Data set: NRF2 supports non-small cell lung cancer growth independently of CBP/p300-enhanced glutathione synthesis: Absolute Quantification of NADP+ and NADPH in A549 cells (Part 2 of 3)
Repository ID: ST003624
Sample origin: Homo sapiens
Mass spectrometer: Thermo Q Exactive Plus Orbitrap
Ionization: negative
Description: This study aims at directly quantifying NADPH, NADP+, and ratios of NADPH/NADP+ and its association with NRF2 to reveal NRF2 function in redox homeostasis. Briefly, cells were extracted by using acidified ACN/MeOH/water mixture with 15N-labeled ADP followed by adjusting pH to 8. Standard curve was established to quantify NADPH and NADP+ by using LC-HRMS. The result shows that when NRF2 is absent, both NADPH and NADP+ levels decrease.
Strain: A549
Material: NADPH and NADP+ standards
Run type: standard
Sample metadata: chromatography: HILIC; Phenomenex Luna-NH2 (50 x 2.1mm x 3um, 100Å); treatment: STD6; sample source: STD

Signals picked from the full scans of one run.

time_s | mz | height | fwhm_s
57 | 129.031 | 4.3e4 | 31
57 | 200.110 | 4.3e4 | 6
57 | 198.955 | 3.1e4 | 4
57 | 253.145 | 2.7e4 | 4
58 | 337.236 | 3.3e4 | 15
58 | 155.002 | 2.0e5 | 2
58 | 253.075 | 4.1e4 | 11
58 | 524.984 | 3.3e4 | 6
58 | 135.021 | 3.1e4 | 3
58 | 279.233 | 2.8e4 | 3
59 | 202.030 | 4.5e4 | 3
59 | 122.033 | 2.8e4 | 14
59 | 201.117 | 7.6e4 | 34
59 | 217.023 | 4.0e4 | 2
59 | 102.056 | 3.8e4 | 24
59 | 216.969 | 3.0e4 | 11
59 | 94.981 | 9.3e5 | 6
59 | 181.010 | 6.5e5 | 21
59 | 172.081 | 5.4e5 | 7
59 | 172.081 | 5.3e5 | 11
59 | 141.012 | 4.4e5 | 6
59 | 141.012 | 4.4e5 | 9
59 | 284.268 | 2.8e5 | 24
59 | 328.985 | 1.4e5 | 23
59 | 176.047 | 1.3e5 | 60
59 | 156.050 | 6.7e4 | 7
59 | 119.017 | 6.3e4 | 6
59 | 117.929 | 6.2e4 | 10
59 | 154.943 | 5.3e4 | 8
59 | 214.969 | 3.9e4 | 30
59 | 105.961 | 3.6e4 | 4
59 | 574.942 | 2.9e4 | 3
60 | 73.030 | 6.0e5 | 11
60 | 325.184 | 1.9e5 | 50
60 | 630.931 | 3.4e4 | 5
60 | 281.249 | 1.1e5 | 25
60 | 216.983 | 5.2e4 | 5
60 | 199.107 | 4.0e4 | 17
60 | 141.023 | 3.6e5 | 10
60 | 297.243 | 4.4e4 | 21
60 | 468.286 | 4.4e4 | 3
60 | 612.934 | 3.1e4 | 4
60 | 257.239 | 3.1e4 | 7
61 | 410.988 | 1.4e5 | 23
61 | 387.026 | 1.0e5 | 21
61 | 172.102 | 9.2e4 | 3
61 | 286.974 | 6.4e4 | 15
61 | 312.172 | 6.0e4 | 41
61 | 480.957 | 4.3e4 | 11
61 | 615.942 | 3.6e4 | 19
61 | 71.040 | 3.3e4 | 4
61 | 214.145 | 3.0e4 | 3
61 | 141.025 | 1.5e5 | 8
61 | 174.962 | 8.9e4 | 35
61 | 141.030 | 5.2e4 | 13
61 | 236.185 | 4.2e4 | 33
61 | 217.034 | 3.5e4 | 4
61 | 211.064 | 3.3e4 | 17
61 | 89.015 | 3.2e4 | 4
61 | 172.026 | 2.8e4 | 5
61 | 66.012 | 2.7e4 | 7
61 | 155.947 | 6.4e5 | 2
61 | 608.970 | 4.8e4 | 7
61 | 202.030 | 4.4e4 | 2
61 | 298.156 | 4.1e4 | 12
61 | 618.950 | 4.0e4 | 5
61 | 225.024 | 3.9e4 | 9
61 | 118.970 | 2.6e4 | 5
62 | 368.977 | 6.4e4 | 6
62 | 302.170 | 3.8e4 | 27
62 | 315.254 | 2.8e4 | 3
62 | 650.926 | 2.6e4 | 3
62 | 115.030 | 4.1e4 | 34
62 | 407.281 | 3.3e4 | 19
62 | 194.989 | 3.0e4 | 2
62 | 336.964 | 3.0e4 | 9
62 | 94.981 | 9.7e5 | 5
62 | 172.111 | 5.3e4 | 8
62 | 141.034 | 5.1e4 | 7
62 | 172.064 | 4.4e4 | 7
62 | 539.957 | 3.3e4 | 2
62 | 592.938 | 3.3e4 | 14
62 | 223.014 | 2.7e4 | 4
63 | 141.026 | 8.7e4 | 11
63 | 286.912 | 6.6e4 | 51
63 | 171.139 | 4.4e4 | 12
63 | 249.970 | 4.0e4 | 22
63 | 221.155 | 3.6e4 | 12
63 | 77.970 | 3.4e4 | 11
63 | 66.011 | 3.3e4 | 3
63 | 155.049 | 3.3e4 | 30
63 | 155.947 | 6.1e5 | 1
63 | 627.920 | 2.7e4 | 5
63 | 138.934 | 5.0e4 | 20
63 | 494.302 | 4.2e4 | 28
63 | 114.934 | 3.5e4 | 16
63 | 571.933 | 3.1e4 | 9
63 | 269.213 | 3.1e4 | 6
63 | 172.103 | 8.2e4 | 22
63 | 141.028 | 6.2e4 | 5
